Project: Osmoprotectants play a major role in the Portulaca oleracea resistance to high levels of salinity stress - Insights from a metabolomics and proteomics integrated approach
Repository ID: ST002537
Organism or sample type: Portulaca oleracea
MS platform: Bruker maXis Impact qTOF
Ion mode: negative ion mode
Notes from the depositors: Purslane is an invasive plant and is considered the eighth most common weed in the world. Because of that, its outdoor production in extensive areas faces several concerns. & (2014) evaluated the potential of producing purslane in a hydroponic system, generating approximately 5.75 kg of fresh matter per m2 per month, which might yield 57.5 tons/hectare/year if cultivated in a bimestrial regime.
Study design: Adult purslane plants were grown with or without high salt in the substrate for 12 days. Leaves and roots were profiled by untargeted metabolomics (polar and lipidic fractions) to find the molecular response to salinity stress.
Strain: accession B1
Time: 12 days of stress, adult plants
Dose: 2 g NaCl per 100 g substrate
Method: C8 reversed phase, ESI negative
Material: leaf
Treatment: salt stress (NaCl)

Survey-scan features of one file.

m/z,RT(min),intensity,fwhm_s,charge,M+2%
1633.950,0.08,3.0e5,3,1,2
601.979,0.09,1.3e6,2,1,-
1033.988,0.09,1.2e6,3,1,1
1333.969,0.09,1.0e6,2,1,2
1305.948,0.09,1.5e4,2,-,-
1334.833,0.09,1.5e4,3,-,-
1055.964,0.09,3.5e3,2,-,-
407.970,0.09,1.4e3,2,-,-
301.998,0.09,2.0e5,2,1,-
1555.933,0.09,6.9e3,2,-,-
1034.738,0.09,3.5e3,2,-,-
520.909,0.10,9.7e3,3,-,-
384.935,0.10,7.5e3,4,-,-
656.884,0.10,3.6e3,3,-,-
615.995,0.11,1.2e6,2,1,-
1565.960,0.11,1.4e5,2,1,-
666.019,0.11,2.9e4,3,1,-
734.006,0.11,2.8e4,4,1,-
792.858,0.11,2.0e3,2,-,-
316.014,0.12,9.1e4,2,1,-
967.001,0.12,5.5e4,2,-,-
556.002,0.12,2.5e4,2,1,-
585.983,0.12,2.8e3,4,-,-
316.947,0.31,1.5e3,44,-,-
315.108,0.95,3.6e3,3,-,-
287.001,0.97,1.1e3,2,-,-
319.027,0.98,1.7e3,3,-,-
338.197,1.01,1.3e3,2,-,-
311.169,1.13,1.4e3,3,-,-
965.998,1.34,1.2e3,21,-,-
965.998,1.58,1.1e3,9,-,-
316.947,1.60,1.1e3,48,-,-
965.998,1.88,8.2e2,5,-,-
815.498,2.05,1.1e3,3,-,-
981.578,2.09,1.0e4,6,1,16
1049.564,2.09,3.7e3,5,1,-
316.947,2.24,1.0e3,9,-,-
983.594,2.34,1.2e3,4,-,-
793.512,2.47,1.5e3,5,-,-
821.532,2.49,2.3e3,7,-,-
887.513,2.52,9.5e3,8,-,-
889.518,2.52,1.4e3,6,-,-
819.526,2.52,2.3e4,7,1,-
888.516,2.54,4.6e3,7,-,-
719.487,2.55,1.2e3,6,-,-
736.491,2.72,8.3e2,3,-,-
607.422,2.73,9.1e2,3,-,-
721.502,2.77,2.3e3,6,-,-
822.545,2.83,2.4e3,7,-,-
821.542,2.87,5.0e3,7,-,-
889.529,2.87,3.0e3,7,1,-
689.426,2.90,1.9e3,9,-,-
621.439,2.96,6.9e3,8,1,-
316.947,3.02,8.8e2,2,-,-
826.558,3.22,8.8e2,3,-,-
823.557,3.30,1.8e3,9,-,-
891.544,3.31,1.2e3,7,-,-
714.508,3.49,1.6e3,8,-,-
802.560,3.63,1.1e3,6,-,-
316.947,3.71,1.3e3,13,-,-
1021.501,3.81,9.8e2,5,-,-
1019.498,3.87,2.4e3,8,1,-
951.511,3.88,7.6e3,9,1,35
860.647,4.07,1.5e3,9,-,-
316.947,4.89,1.3e3,70,-,-
806.591,5.00,1.5e3,12,-,-
888.678,5.10,3.1e3,10,1,-
956.664,5.12,1.2e3,9,-,-
937.533,5.88,3.5e3,10,-,-
939.535,5.88,1.5e3,10,-,-
1005.518,5.88,1.2e3,9,-,-
938.536,5.92,2.7e3,11,-,-
748.617,16.12,1.6e3,10,-,-
384.936,18.13,1.0e3,5,-,-
